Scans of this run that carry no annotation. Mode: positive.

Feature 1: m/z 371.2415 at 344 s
371.2458	1.000
118.0734	0.205
127.1152	0.193
320.6715	0.190
153.0945	0.188
107.0872	0.179
205.1177	0.176
287.0703	0.176
351.3089	0.173
361.1731	0.173
261.2225	0.167
308.1584	0.164
228.1306	0.161
353.0362	0.161
109.1028	0.158
128.1157	0.158
320.1520	0.158
97.1020	0.155
99.0461	0.155
301.2426	0.155
117.0668	0.149
283.1329	0.146

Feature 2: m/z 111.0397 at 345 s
88.0227	1.000
87.0035	0.612
79.0165	0.490
100.0298	0.347
97.0266	0.316
106.0324	0.296
108.0191	0.291
96.0091	0.271
99.0105	0.255
97.9924	0.092

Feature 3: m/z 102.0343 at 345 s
88.0236	1.000
97.0305	0.667
79.0165	0.521
89.0252	0.513
91.0815	0.111

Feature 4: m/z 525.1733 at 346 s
525.1718	1.000
507.3022	0.108
523.3409	0.105
183.1530	0.099
451.2999	0.097
184.0785	0.093
127.1117	0.092
269.1273	0.089
422.0728	0.089
234.1234	0.087
291.1905	0.087
295.1969	0.087
333.0963	0.087
337.2692	0.087
509.2824	0.087
283.1560	0.086
155.0685	0.084
169.1249	0.083
339.0836	0.083
483.4529	0.083
175.0287	0.081
396.1570	0.081

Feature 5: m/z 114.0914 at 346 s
114.0913	1.000
96.0772	0.130

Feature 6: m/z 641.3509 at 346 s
227.1260	1.000
397.2174	0.702
638.3937	0.626
107.0891	0.618
639.4656	0.527
507.7475	0.511
213.1669	0.504
125.0914	0.496
135.0842	0.496
167.1298	0.496
224.1008	0.496
205.0976	0.489
211.0707	0.489
395.2910	0.489
633.6875	0.489
582.3084	0.481
485.3342	0.466
497.2886	0.466
102.1404	0.458
328.2013	0.458
453.2559	0.458
571.3843	0.450

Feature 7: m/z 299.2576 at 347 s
299.2608	1.000
282.2782	0.558
263.2388	0.524
245.2224	0.431
281.2439	0.431
97.0995	0.409
111.1215	0.327
141.1246	0.309
271.1563	0.282
125.0336	0.260
163.1446	0.242
271.1268	0.238
95.0850	0.227
143.1089	0.227
246.2232	0.227
133.1053	0.223
161.1329	0.223
265.1370	0.219
109.1032	0.212
124.0862	0.212
220.1720	0.212
151.1158	0.208

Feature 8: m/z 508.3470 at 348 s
399.2393	1.000
400.2401	0.402
227.1287	0.378
399.3207	0.270
165.0903	0.228
409.2495	0.225
111.0796	0.216
264.0993	0.216
137.0879	0.201
139.0899	0.201
228.1633	0.201
142.0502	0.195
228.1315	0.192
293.1375	0.192
233.1935	0.189
155.1080	0.174
143.1042	0.171
243.1733	0.168
231.1337	0.165
190.1105	0.162
271.1301	0.159
489.2002	0.159

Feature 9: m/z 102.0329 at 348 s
88.0244	1.000
91.0340	0.571
79.0217	0.500
97.0284	0.491

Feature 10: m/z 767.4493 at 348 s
767.4581	1.000
625.4224	0.279
731.3914	0.268
157.0826	0.264
143.1089	0.249
350.2139	0.245
243.1361	0.238
168.9724	0.234
329.2610	0.234
95.0859	0.227
185.1384	0.227
228.1303	0.223
579.3379	0.223
271.1544	0.219
395.2435	0.216
765.4667	0.216
125.0892	0.212
175.0970	0.208
211.0938	0.208
417.2428	0.208
717.3552	0.208
277.1435	0.204

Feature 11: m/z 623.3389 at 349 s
623.3395	1.000
357.0629	0.318
227.1330	0.260
275.2177	0.236
369.2290	0.233
353.2454	0.222
212.0945	0.210
603.4252	0.201
620.3673	0.195
411.2510	0.192
214.1754	0.189
569.3860	0.187
189.1201	0.184
588.3256	0.178
149.1283	0.175
187.1402	0.175
621.3986	0.172
123.1271	0.169
228.9239	0.166
307.0845	0.163
462.2511	0.163
149.0968	0.160

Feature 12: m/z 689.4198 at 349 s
486.3630	1.000
686.4658	0.898
687.4071	0.857
221.1169	0.816
682.3906	0.816
217.1152	0.796
687.3671	0.725
313.2112	0.714
664.3462	0.694
367.1974	0.684
234.1570	0.673
189.1217	0.663
201.1031	0.663
299.1595	0.663
487.3524	0.663
112.0435	0.653
123.0786	0.653
143.1114	0.643
620.3673	0.643
161.1223	0.623
405.3062	0.623
379.2137	0.612

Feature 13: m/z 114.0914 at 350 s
114.0923	1.000
96.0831	0.333

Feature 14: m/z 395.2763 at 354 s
395.2805	1.000
81.0689	0.537
382.1692	0.537
377.1840	0.510
107.0872	0.470
293.0254	0.404
291.1974	0.377
324.3593	0.377
393.1401	0.377
337.0442	0.364
360.1800	0.351
139.1135	0.331
155.1080	0.331
329.2143	0.324
393.2307	0.324
253.1757	0.311
324.3951	0.311
239.0618	0.305
133.0840	0.292
211.0853	0.292
237.1109	0.292
336.9858	0.292

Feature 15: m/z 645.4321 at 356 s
227.1257	1.000
443.2803	1.000
415.2193	0.979
150.1107	0.895
351.1113	0.853
409.3422	0.748
236.1690	0.737
477.2879	0.737
181.0819	0.705
295.6857	0.705
136.1168	0.695
175.0814	0.695
277.1934	0.695
299.1552	0.695
215.1132	0.674
243.1331	0.663
613.3953	0.631
135.0843	0.621
193.1543	0.621
449.2689	0.621
643.4147	0.621
147.1250	0.610

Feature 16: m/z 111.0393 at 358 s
86.9998	1.000
99.0143	0.942
88.0207	0.898
97.0304	0.826
93.0499	0.797
96.0070	0.797
99.9304	0.159

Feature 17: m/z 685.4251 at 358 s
685.4240	1.000
683.3859	0.341
227.1243	0.297
209.0913	0.293
682.4348	0.268
670.4263	0.261
198.0866	0.254
231.1338	0.254
297.1093	0.250
279.1927	0.243
337.2047	0.235
665.4478	0.235
443.3221	0.228
682.3508	0.228
195.0237	0.225
211.1083	0.225
195.1153	0.221
150.0984	0.217
555.2952	0.214
646.3309	0.210
296.2978	0.207
125.0959	0.203

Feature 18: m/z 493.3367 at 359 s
491.2874	1.000
104.1067	0.679
227.0628	0.598
396.6757	0.589
119.0865	0.562
221.0757	0.562
233.1875	0.562
392.1946	0.562
135.0797	0.554
204.1053	0.554
197.1337	0.544
251.1270	0.527
416.2772	0.509
75.0404	0.500
169.0474	0.500
184.0716	0.500
313.2779	0.500
430.9036	0.482
177.1179	0.473
439.3631	0.464
280.9893	0.447
318.1098	0.447

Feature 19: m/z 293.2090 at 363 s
293.2068	1.000
160.0605	0.556
107.0891	0.432
277.2151	0.432
211.0244	0.414
211.1140	0.320
257.2022	0.320
291.2006	0.320
181.0818	0.314
275.0888	0.278
176.9697	0.260
151.1108	0.237
239.0492	0.201
264.3254	0.142
182.8813	0.035

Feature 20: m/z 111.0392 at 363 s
88.0059	1.000
111.0398	0.955
88.0226	0.864
107.0192	0.803
88.9895	0.727
99.0104	0.242

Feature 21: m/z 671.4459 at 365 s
671.4474	1.000
325.2339	0.155
239.1509	0.127
617.3703	0.117
99.0421	0.112
669.3851	0.109
463.1705	0.108
653.4313	0.106
165.0879	0.104
637.3140	0.103
667.8041	0.103
185.1223	0.101
204.1820	0.101
598.3248	0.101
658.6146	0.100
197.1868	0.095
143.1067	0.094
261.1517	0.094
261.1771	0.094
229.1586	0.092
603.3975	0.092
620.5257	0.091

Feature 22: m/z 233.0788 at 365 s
233.0813	1.000
152.1146	0.556
173.0813	0.407
190.1217	0.393
229.0533	0.304
217.1005	0.215
175.0998	0.141

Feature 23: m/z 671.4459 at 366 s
671.4420	1.000
450.2556	0.583
669.4310	0.516
485.3347	0.433
458.2847	0.407
585.6813	0.397
229.1676	0.392
407.2896	0.376
319.2129	0.371
182.0866	0.356
442.2640	0.356
618.8135	0.351
268.0589	0.345
285.2039	0.345
231.0856	0.335
317.2109	0.335
638.3958	0.330
121.0623	0.325
244.1727	0.325
320.2302	0.325
372.1701	0.325
331.1831	0.314

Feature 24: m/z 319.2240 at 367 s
319.2224	1.000
302.2103	0.289
317.2100	0.223
282.1803	0.189
246.1399	0.186
245.0713	0.169
283.2366	0.163
193.2179	0.160
223.1675	0.160
108.0914	0.146
173.1194	0.140
255.0867	0.134
301.2170	0.129
301.2564	0.129
213.2252	0.126
151.0914	0.120
290.8584	0.106
306.1898	0.100
218.2003	0.097
107.0687	0.091
289.0440	0.086
247.8896	0.063

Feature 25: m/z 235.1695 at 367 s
235.1717	1.000
137.0927	0.227
179.1068	0.227
217.1930	0.190
218.1181	0.178
217.0998	0.170
219.2087	0.158
217.1532	0.150
192.1941	0.142
150.0157	0.138

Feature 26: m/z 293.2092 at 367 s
293.2071	1.000
235.2534	0.353
171.0930	0.300
263.0829	0.295
133.1069	0.261
206.1239	0.256
153.0994	0.251
283.9027	0.246
115.9617	0.242
107.0852	0.237
291.1907	0.227
253.1093	0.198
141.0829	0.188
217.1884	0.164
275.2573	0.145
161.1298	0.121
117.8963	0.116
276.8262	0.116
177.1206	0.087

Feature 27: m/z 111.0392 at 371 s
88.0218	1.000
106.0160	0.855
99.0155	0.648
100.0298	0.484
97.0287	0.440
87.0035	0.189

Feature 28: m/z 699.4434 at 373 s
699.4401	1.000
227.1225	0.130
211.0938	0.113
369.2428	0.086
235.1464	0.085
275.2004	0.084
364.1103	0.081
697.4225	0.081
273.1502	0.079
201.1133	0.072
437.2859	0.072
682.4651	0.072
271.1726	0.071
505.2285	0.071
278.1438	0.070
411.1820	0.069
101.0583	0.068
375.2364	0.068
497.2928	0.067
696.4265	0.067
158.0858	0.066
325.2404	0.066

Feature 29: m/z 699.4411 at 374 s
699.4486	1.000
697.4320	0.421
135.0797	0.330
151.0791	0.296
277.1899	0.255
697.3779	0.230
413.1679	0.215
134.1041	0.212
141.0876	0.203
153.0968	0.199
603.8270	0.199
245.1614	0.193
500.4011	0.193
435.2432	0.190
494.3603	0.190
670.4520	0.190
229.1253	0.187
611.4519	0.187
681.4417	0.187
493.3333	0.184
151.1109	0.181
478.2654	0.181

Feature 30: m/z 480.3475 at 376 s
104.1067	1.000
478.2708	0.869
293.2056	0.813
366.1595	0.645
480.3458	0.645
125.0292	0.626
214.1723	0.626
167.9841	0.617
209.0682	0.589
231.1338	0.589
294.1833	0.580
313.1159	0.561
164.0779	0.495
306.2870	0.495
311.1561	0.495
173.1140	0.477
306.1617	0.477
422.7837	0.477
258.1852	0.467
365.1333	0.467
169.1016	0.458
184.0688	0.448

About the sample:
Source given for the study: Homo sapiens
Mass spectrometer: maXis
Preparation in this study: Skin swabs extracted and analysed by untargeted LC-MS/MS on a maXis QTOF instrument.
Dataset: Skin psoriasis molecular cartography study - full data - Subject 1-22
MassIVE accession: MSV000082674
